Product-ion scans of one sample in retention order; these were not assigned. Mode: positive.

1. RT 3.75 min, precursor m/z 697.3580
No.	mz	RA
1	697.359	100

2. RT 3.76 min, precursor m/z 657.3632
No.	mz	RA
1	655.347	2
2	657.364	100

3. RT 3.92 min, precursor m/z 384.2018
No.	mz	RA
1	205.131	24
2	321.109	9
3	381.702	18
4	384.203	100

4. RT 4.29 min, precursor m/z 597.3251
No.	mz	RA
1	133.088	5
2	450.462	3
3	525.276	3
4	526.282	3
5	569.314	4
6	570.324	3
7	581.319	3
8	594.825	10
9	595.318	6
10	597.326	100

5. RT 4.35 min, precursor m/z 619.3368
No.	mz	RA
1	305.157	5
2	349.185	5
3	537.294	8
4	569.309	11
5	616.336	5
6	616.827	8
7	617.329	6
8	619.337	100

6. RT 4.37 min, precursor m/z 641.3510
No.	mz	RA
1	133.087	10
2	177.106	6
3	333.060	5
4	493.254	6
5	525.294	9
6	569.320	6
7	638.332	11
8	641.351	100

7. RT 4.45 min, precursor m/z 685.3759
No.	mz	RA
1	133.085	6
2	481.259	6
3	685.379	100

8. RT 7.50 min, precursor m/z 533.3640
No.	mz	RA
1	531.376	3
2	533.365	100

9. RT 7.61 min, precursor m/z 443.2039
No.	mz	RA
1	142.939	27
2	195.059	8
3	319.219	5
4	363.250	6
5	443.203	100

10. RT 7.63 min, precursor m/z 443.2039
No.	mz	RA
1	142.940	18
2	308.293	8
3	363.248	12
4	364.255	5
5	443.202	100

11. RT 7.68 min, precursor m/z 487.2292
No.	mz	RA
1	142.939	14
2	144.937	2
3	366.151	4
4	367.278	6
5	383.154	3
6	407.269	5
7	419.173	7
8	437.195	4
9	487.230	100

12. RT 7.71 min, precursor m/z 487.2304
No.	mz	RA
1	133.086	11
2	142.939	7
3	177.114	5
4	239.146	7
5	367.278	4
6	383.155	4
7	407.278	5
8	419.175	7
9	420.172	5
10	485.336	5
11	487.229	100

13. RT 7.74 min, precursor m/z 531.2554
No.	mz	RA
1	411.304	9
2	413.268	5
3	451.296	5
4	531.255	100

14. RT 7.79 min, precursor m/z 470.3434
No.	mz	RA
1	470.343	100

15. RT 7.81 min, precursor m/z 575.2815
No.	mz	RA
1	177.115	4
2	277.217	5
3	455.333	17
4	456.337	4
5	575.280	100

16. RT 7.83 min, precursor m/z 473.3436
No.	mz	RA
1	113.963	4
2	115.964	8
3	227.203	5
4	471.346	7
5	473.344	100

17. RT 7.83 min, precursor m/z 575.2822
No.	mz	RA
1	455.335	13
2	456.337	2
3	495.330	6
4	573.390	3
5	575.281	100

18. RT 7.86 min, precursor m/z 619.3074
No.	mz	RA
1	499.359	4
2	500.353	2
3	617.415	2
4	619.307	100

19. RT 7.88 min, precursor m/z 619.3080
No.	mz	RA
1	265.104	1
2	499.358	8
3	500.364	2
4	539.347	1
5	619.309	100

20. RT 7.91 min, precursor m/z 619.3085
No.	mz	RA
1	239.088	1
2	265.100	1
3	337.210	1
4	499.359	10
5	500.362	3
6	539.348	2
7	617.429	1
8	619.308	100

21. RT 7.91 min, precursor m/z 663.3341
No.	mz	RA
1	239.088	1
2	543.384	5
3	544.389	2
4	561.379	1
5	563.398	1
6	583.378	1
7	660.339	1
8	661.402	1
9	663.335	100

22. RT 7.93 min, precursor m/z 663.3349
No.	mz	RA
1	177.110	1
2	543.384	5
3	544.390	2
4	545.386	1
5	563.403	1
6	583.365	1
7	660.323	1
8	663.334	100

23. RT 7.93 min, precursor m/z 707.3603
No.	mz	RA
1	177.116	1
2	587.416	1
3	588.412	1
4	605.425	2
5	606.426	3
6	607.425	3
7	705.428	1
8	707.360	100

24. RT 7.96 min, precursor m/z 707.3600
No.	mz	RA
1	587.412	2
2	588.411	3
3	606.420	2
4	607.425	3
5	707.360	100

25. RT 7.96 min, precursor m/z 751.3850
No.	mz	RA
1	133.088	2
2	649.454	3
3	650.451	3
4	651.450	4
5	751.384	100

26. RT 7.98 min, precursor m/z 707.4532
No.	mz	RA
1	587.418	2
2	707.452	100

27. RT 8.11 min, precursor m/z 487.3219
No.	mz	RA
1	287.148	4
2	487.322	100

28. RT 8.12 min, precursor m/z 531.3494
No.	mz	RA
1	389.260	5
2	413.261	11
3	529.304	6
4	529.351	7
5	531.350	100

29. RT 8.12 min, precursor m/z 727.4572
No.	mz	RA
1	727.456	100

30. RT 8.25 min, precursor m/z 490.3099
No.	mz	RA
1	133.088	10
2	144.079	9
3	166.090	10
4	177.112	8
5	290.167	6
6	331.170	7
7	333.187	8
8	375.197	5
9	487.302	6
10	487.356	6
11	487.805	6
12	488.311	6
13	488.354	10
14	490.309	100

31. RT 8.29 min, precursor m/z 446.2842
No.	mz	RA
1	144.082	7
2	177.116	8
3	443.274	12
4	443.338	32
5	443.772	10
6	444.335	17
7	446.282	100

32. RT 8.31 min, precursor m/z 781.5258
No.	mz	RA
1	133.088	1
2	781.526	100

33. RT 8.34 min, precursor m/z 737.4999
No.	mz	RA
1	133.089	1
2	737.500	100

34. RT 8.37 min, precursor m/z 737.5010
No.	mz	RA
1	737.499	100

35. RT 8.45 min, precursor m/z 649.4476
No.	mz	RA
1	133.091	2
2	649.447	100

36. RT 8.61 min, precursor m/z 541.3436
No.	mz	RA
1	133.091	4
2	144.076	4
3	166.091	4
4	177.114	6
5	188.108	3
6	283.264	3
7	329.209	3
8	333.186	7
9	340.318	4
10	377.211	3
11	538.335	3
12	541.343	100

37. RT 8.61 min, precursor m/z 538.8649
No.	mz	RA
1	133.086	100
2	144.077	74
3	177.112	88
4	221.140	45
5	289.162	41
6	333.190	88
7	340.321	78
8	341.322	46
9	377.217	46
10	378.220	48
11	419.229	46

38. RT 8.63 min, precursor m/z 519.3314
No.	mz	RA
1	133.085	3
2	144.076	7
3	162.992	5
4	166.092	4
5	177.111	5
6	188.098	4
7	189.041	2
8	221.140	2
9	289.164	3
10	333.183	4
11	375.203	4
12	463.253	2
13	516.321	4
14	516.827	4
15	517.368	47
16	519.331	100

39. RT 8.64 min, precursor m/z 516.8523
No.	mz	RA
1	102.066	19
2	122.064	21
3	133.088	100
4	144.075	53
5	166.090	18
6	177.112	60
7	178.123	18
8	188.103	26
9	221.140	29
10	289.160	20
11	331.171	20
12	333.187	29
13	378.217	17
14	419.220	16

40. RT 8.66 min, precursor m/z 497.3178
No.	mz	RA
1	133.088	5
2	144.078	6
3	166.095	4
4	177.114	3
5	188.106	2
6	289.159	4
7	333.185	4
8	334.191	3
9	377.211	4
10	463.250	3
11	481.254	2
12	494.303	3
13	494.810	4
14	495.312	3
15	497.317	100

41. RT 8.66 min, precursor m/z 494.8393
No.	mz	RA
1	133.087	48
2	134.090	17
3	144.077	100
4	166.091	33
5	177.111	46
6	188.104	16
7	221.134	20
8	289.164	31
9	331.174	16
10	333.189	48
11	334.187	18
12	375.200	30
13	377.214	28
14	421.243	24
15	481.258	20

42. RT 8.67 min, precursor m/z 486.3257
No.	mz	RA
1	133.085	100
2	144.080	61
3	177.107	65
4	419.238	63

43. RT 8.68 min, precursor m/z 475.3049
No.	mz	RA
1	133.089	5
2	144.079	7
3	166.091	3
4	177.112	5
5	221.139	2
6	282.277	8
7	283.286	3
8	289.158	4
9	333.189	4
10	375.192	2
11	399.270	3
12	419.229	3
13	444.306	2
14	472.236	4
15	472.284	4
16	472.808	2
17	473.233	3
18	473.343	35
19	475.304	100

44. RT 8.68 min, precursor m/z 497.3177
No.	mz	RA
1	133.087	10
2	144.080	5
3	177.115	7
4	289.158	6
5	481.249	5
6	494.808	4
7	497.317	100

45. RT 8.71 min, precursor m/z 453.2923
No.	mz	RA
1	133.087	6
2	144.076	7
3	177.113	7
4	333.188	7
5	369.294	9
6	370.306	8
7	371.305	4
8	438.229	3
9	450.784	5
10	451.785	4
11	453.292	100

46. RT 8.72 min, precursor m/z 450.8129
No.	mz	RA
1	133.088	3
2	177.114	7
3	199.094	3
4	207.051	4
5	289.166	3
6	333.190	7
7	369.297	100
8	370.300	22
9	371.304	6
10	413.290	4
11	435.221	3
12	437.232	3

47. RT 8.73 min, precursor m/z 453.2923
No.	mz	RA
1	333.185	12
2	369.292	9
3	370.301	13
4	371.300	10
5	450.277	9
6	450.783	16
7	453.291	100

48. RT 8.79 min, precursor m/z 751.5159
No.	mz	RA
1	133.086	1
2	751.514	100

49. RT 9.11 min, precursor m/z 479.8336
No.	mz	RA
1	133.086	90
2	144.078	45
3	155.099	36
4	166.092	61
5	177.114	100
6	199.096	38
7	331.168	47
8	333.181	44
9	375.200	48
10	377.214	42

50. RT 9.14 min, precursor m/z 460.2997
No.	mz	RA
1	133.085	7
2	144.076	7
3	166.089	7
4	333.182	6
5	377.216	8
6	437.241	6
7	457.297	6
8	460.299	100

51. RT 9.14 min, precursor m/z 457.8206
No.	mz	RA
1	133.087	100
2	144.077	51
3	166.086	39
4	177.114	72
5	221.140	35
6	289.166	46
7	315.170	44
8	333.186	56
9	377.211	44

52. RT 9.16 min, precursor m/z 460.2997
No.	mz	RA
1	133.090	9
2	166.088	13
3	177.115	10
4	289.169	11
5	333.183	9
6	437.234	7
7	457.295	12
8	457.345	8
9	460.298	100

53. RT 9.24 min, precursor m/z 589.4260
No.	mz	RA
1	589.426	100

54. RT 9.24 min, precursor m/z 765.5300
No.	mz	RA
1	765.199	2
2	765.532	100

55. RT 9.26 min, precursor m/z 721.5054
No.	mz	RA
1	721.504	100

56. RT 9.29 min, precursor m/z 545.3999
No.	mz	RA
1	543.351	3
2	545.399	100

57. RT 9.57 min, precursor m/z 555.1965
No.	mz	RA
1	121.028	2
2	149.024	100
3	150.028	12
4	245.079	6
5	301.140	7
6	449.156	15
7	450.158	6

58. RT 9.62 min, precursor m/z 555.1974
No.	mz	RA
1	133.085	19
2	149.024	100
3	150.027	6
4	155.185	6
5	177.113	13
6	211.246	12
7	221.137	9
8	301.138	12
9	327.198	11
10	449.155	11
11	450.160	6

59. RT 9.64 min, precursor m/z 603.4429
No.	mz	RA
1	600.412	5
2	603.441	100

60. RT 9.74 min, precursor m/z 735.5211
No.	mz	RA
1	735.518	100

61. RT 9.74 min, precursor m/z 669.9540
No.	mz	RA
1	133.086	79
2	144.078	100
3	166.090	53
4	177.112	80
5	188.105	37
6	210.115	42
7	221.136	78
8	377.212	43
9	421.235	42
10	657.359	36

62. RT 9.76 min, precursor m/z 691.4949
No.	mz	RA
1	177.111	1
2	691.495	100

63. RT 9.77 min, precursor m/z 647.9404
No.	mz	RA
1	133.088	100
2	144.077	100
3	166.090	33
4	177.111	54
5	188.102	83
6	221.138	28
7	289.164	30
8	333.191	38
9	377.212	34
10	419.228	43
11	421.240	32
12	645.415	47

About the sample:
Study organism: Homo sapiens
MS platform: maXis
Preparation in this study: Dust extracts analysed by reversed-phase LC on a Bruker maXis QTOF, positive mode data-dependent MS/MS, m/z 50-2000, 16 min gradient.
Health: no asthma
Material: child mattress dust
Title: Mattress Dust
